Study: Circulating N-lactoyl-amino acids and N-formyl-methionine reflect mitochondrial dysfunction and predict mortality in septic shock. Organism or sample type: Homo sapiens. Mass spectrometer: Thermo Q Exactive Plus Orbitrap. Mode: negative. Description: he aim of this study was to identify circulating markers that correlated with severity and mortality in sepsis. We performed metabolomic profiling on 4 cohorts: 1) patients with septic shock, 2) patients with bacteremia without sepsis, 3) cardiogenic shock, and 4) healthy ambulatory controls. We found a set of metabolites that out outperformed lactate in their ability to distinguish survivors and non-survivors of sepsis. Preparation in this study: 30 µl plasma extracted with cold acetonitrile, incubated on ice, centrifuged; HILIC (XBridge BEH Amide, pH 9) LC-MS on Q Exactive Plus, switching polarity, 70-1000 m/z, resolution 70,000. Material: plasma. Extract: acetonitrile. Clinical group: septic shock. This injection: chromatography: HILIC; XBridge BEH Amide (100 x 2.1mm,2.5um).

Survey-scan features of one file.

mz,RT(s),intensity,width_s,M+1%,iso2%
270.943,898,4.2e4,31,-,-
418.902,900,1.4e5,40,24,16
220.945,900,1.1e5,32,-,-
338.895,900,6.4e4,40,-,-
314.928,900,6.3e4,62,-,-
313.931,900,6.2e4,86,-,-
204.971,901,1.9e5,51,-,-
288.909,901,1.5e5,131,-,-
417.905,901,4.0e4,43,-,-
500.905,901,2.7e4,47,-,-
286.912,902,3.3e5,133,-,-
340.924,902,1.7e5,39,-,-
201.020,902,4.4e4,47,-,-
198.966,905,4.4e4,29,-,-
74.025,908,6.8e4,7,-,-
362.906,908,2.9e4,26,-,-
94.984,913,2.7e4,40,-,-
74.025,918,7.6e4,12,-,-
74.025,925,8.0e4,7,-,-
